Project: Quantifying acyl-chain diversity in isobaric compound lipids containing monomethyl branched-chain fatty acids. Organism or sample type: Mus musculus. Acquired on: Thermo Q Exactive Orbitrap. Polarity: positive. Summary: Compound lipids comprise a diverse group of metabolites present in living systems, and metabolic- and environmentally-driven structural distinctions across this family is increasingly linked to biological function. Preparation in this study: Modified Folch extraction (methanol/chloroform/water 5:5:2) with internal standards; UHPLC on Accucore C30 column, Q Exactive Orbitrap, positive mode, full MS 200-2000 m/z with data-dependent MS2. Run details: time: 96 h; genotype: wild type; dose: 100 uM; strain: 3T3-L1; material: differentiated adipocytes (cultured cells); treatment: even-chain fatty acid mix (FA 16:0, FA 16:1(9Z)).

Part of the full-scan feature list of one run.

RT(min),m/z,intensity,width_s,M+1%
23.62,717.599,1.3e6,8,47
23.62,782.719,7.6e5,12,53
23.62,439.377,6.2e5,9,32
23.62,796.731,5.9e5,14,52
23.62,391.257,2.9e5,10,-
23.62,857.723,2.8e5,7,-
23.62,733.573,2.2e5,7,64
23.63,872.769,1.4e6,8,52
23.63,886.786,1.3e6,8,59
23.63,858.754,1.2e6,8,56
23.63,900.802,1.0e6,8,56
23.63,837.637,1.0e6,8,58
23.63,769.706,4.3e5,11,32
23.63,545.456,2.9e5,9,41
23.63,1572.427,2.9e5,6,128
23.63,502.373,2.4e5,258,32
23.63,879.621,2.3e5,7,-
23.66,236.083,2.2e5,10,-
23.66,893.794,2.0e5,10,-
23.68,829.710,8.2e5,19,-
23.68,860.683,1.8e5,9,-
23.69,429.239,5.8e5,11,-
23.69,866.777,3.6e5,10,56
23.69,803.541,2.7e5,12,-
23.71,920.768,6.5e5,8,68
23.71,913.666,4.3e5,6,77
23.71,948.800,3.3e5,6,74
23.71,962.815,3.2e5,8,67
23.71,976.832,2.4e5,8,74
23.71,936.799,1.8e5,7,-
23.72,897.692,2.3e6,8,67
23.72,934.785,2.7e5,5,-
23.72,840.761,1.9e5,6,-
23.73,871.677,9.4e5,9,54
23.73,1556.303,2.0e5,4,-
23.75,391.304,2.4e5,24,-
23.76,547.471,2.0e6,9,40
23.76,840.706,1.1e6,7,51
23.76,1596.334,9.5e5,6,103
23.76,877.648,3.4e5,8,79
23.76,894.640,2.4e5,7,53
23.76,842.609,1.9e5,12,-
23.78,507.440,2.2e6,9,41
23.78,521.456,7.5e5,7,46
23.78,493.424,7.5e5,8,36
23.78,867.621,4.0e5,9,86
23.78,787.679,3.2e5,8,-
23.79,1544.304,1.2e6,7,110
23.79,1570.319,1.2e6,7,109
23.79,561.486,8.2e5,7,33
23.79,481.424,5.9e5,7,34
23.79,761.664,3.3e5,9,-
23.79,851.633,3.1e5,6,57
23.79,201.175,2.3e5,8,-
23.79,828.639,2.3e5,7,-
23.79,843.607,1.8e5,11,-
23.79,281.165,1.8e5,5,-
23.79,679.480,1.7e5,14,-
23.81,799.620,2.2e6,9,52
23.81,519.440,1.5e6,7,42
23.81,535.471,1.4e6,7,44
23.81,1518.287,5.8e5,7,99
23.81,779.634,4.0e5,4,-
23.81,479.408,3.2e5,9,-
23.81,892.791,3.0e5,17,-
23.81,762.666,2.6e5,9,-
23.81,467.409,2.2e5,9,-
23.81,864.654,2.0e5,16,-
23.81,480.412,1.9e5,7,-
23.81,897.746,1.9e5,5,-
23.82,880.737,1.4e6,9,70
23.82,918.753,5.5e5,11,-
23.82,774.608,3.1e5,11,40
23.83,847.677,2.2e6,15,57
23.83,885.694,3.3e5,9,-
23.83,1647.446,3.0e5,6,-
23.83,505.424,2.8e5,10,-
23.85,854.722,2.4e6,8,60
23.85,796.735,5.3e5,13,-
23.85,1648.444,5.0e5,5,81
23.85,859.678,4.6e5,7,78
23.85,841.604,4.2e5,8,-
23.85,884.770,3.3e5,12,66
23.85,509.455,2.8e5,5,-
23.85,1492.270,1.9e5,6,82
23.85,1173.922,1.8e5,10,-
23.86,773.604,6.3e5,10,-
23.86,810.745,4.9e5,12,48
23.86,919.755,3.9e5,10,-
23.86,863.651,3.1e5,13,-
23.86,783.721,2.6e5,9,-
23.88,731.615,7.3e5,9,50
23.88,391.257,2.9e5,12,-
23.88,453.393,2.8e5,9,-
23.89,797.741,2.6e5,12,53
23.92,407.255,7.3e5,181,18
23.92,851.653,4.5e5,7,62
23.92,873.772,4.4e5,11,-
23.94,835.677,2.6e6,8,61
23.94,889.667,6.4e5,7,69
23.95,900.801,7.9e5,12,66
23.95,938.816,7.5e5,7,69
23.95,914.816,6.5e5,7,59
23.95,429.239,5.0e5,10,34
23.95,922.783,4.7e5,4,66
23.95,936.803,2.8e5,4,45
23.95,915.683,2.3e5,4,57
23.95,520.435,2.1e5,8,-
23.95,563.502,1.8e5,16,-
23.95,978.847,1.7e5,5,60
23.96,899.708,1.1e6,7,68
23.96,924.800,6.3e5,7,68
23.96,910.786,5.6e5,6,75
23.96,480.395,5.6e5,128,-
23.96,952.831,5.3e5,6,81
23.96,912.800,4.1e5,14,67
23.96,236.083,2.2e5,10,-
23.96,509.474,1.9e5,18,-
23.96,921.765,1.8e5,4,-
23.98,741.680,3.6e5,7,32
23.98,964.830,2.6e5,6,54
23.98,772.649,2.4e5,5,-
23.98,951.819,2.0e5,4,-
24.01,210.084,2.1e5,10,-
24.04,1722.464,6.9e5,4,-
24.05,801.693,2.3e6,7,-
24.05,859.752,2.3e6,12,-
24.05,854.725,1.3e6,7,-
24.07,204.679,1.4e6,9,19
24.07,311.257,1.1e6,8,-
24.07,204.930,7.5e5,9,-
24.07,237.221,5.4e5,9,-
24.07,204.807,3.8e5,5,-
24.09,802.698,2.0e6,7,39
24.09,818.551,8.8e5,6,-
24.11,775.681,1.2e6,7,-
24.11,776.686,1.1e6,6,-
24.11,897.762,6.7e5,8,-
24.11,855.725,6.3e5,9,-
24.12,495.440,2.1e6,8,35
24.12,575.502,1.1e6,9,-
24.12,852.790,1.0e6,6,-
24.12,533.456,7.2e5,8,-
24.12,634.453,6.2e5,6,-
24.14,1546.319,1.2e6,8,-
24.14,507.440,6.2e5,6,-
24.15,493.424,2.1e6,8,36
24.16,792.609,1.4e6,7,-
24.16,523.473,1.0e6,5,48
24.16,494.410,3.0e5,12,-
24.16,313.273,2.4e5,4,-
24.18,873.693,1.5e6,6,52
24.18,1547.322,1.3e6,9,-
24.18,824.761,1.2e6,8,44
24.18,573.487,1.0e6,9,50
24.18,628.373,4.9e5,7,-
24.18,791.698,4.2e5,8,-
24.19,810.752,1.2e6,9,58
24.19,835.676,5.0e5,7,-
24.19,881.635,3.3e5,3,-
24.19,223.063,1.7e5,6,-
24.21,900.801,2.1e6,11,61
24.21,928.831,1.8e6,9,60
24.21,467.409,9.2e5,7,-
24.21,787.621,8.3e5,8,-
24.21,882.640,3.6e5,4,-
24.21,1521.307,3.4e5,4,-
24.21,854.779,2.5e5,4,-
24.21,445.119,2.3e5,9,-
24.22,745.630,7.7e5,8,55
24.22,855.620,3.6e5,6,-
24.24,865.668,1.2e6,10,61
24.25,1797.482,2.4e5,4,94
24.25,1795.479,2.3e5,5,-
24.25,925.801,2.0e5,6,-
24.26,886.787,1.6e6,11,59
24.26,764.574,4.9e5,13,53
24.26,590.425,3.7e5,13,-
24.26,391.310,3.2e5,5,-
24.26,939.819,2.9e5,7,-
24.26,944.767,2.3e5,6,86
24.26,970.786,1.8e5,6,-
24.28,908.770,1.6e6,7,70
24.28,493.407,1.3e6,13,-
24.28,577.519,3.6e5,11,-
24.28,952.829,2.7e5,6,-
24.28,938.815,2.5e5,9,-
24.28,913.725,2.2e5,5,82
24.29,887.710,1.4e6,6,60
24.29,861.693,1.4e6,5,68
24.29,940.831,4.7e5,7,55
24.29,866.775,3.8e5,4,-
24.29,422.326,3.7e5,8,-
24.29,912.798,3.5e5,6,80
24.29,877.668,2.4e5,3,-
24.29,924.801,2.4e5,8,-
24.31,885.763,7.6e5,9,-
24.31,448.350,5.1e5,18,-
24.31,926.816,4.9e5,5,60
24.31,899.785,3.7e5,4,-
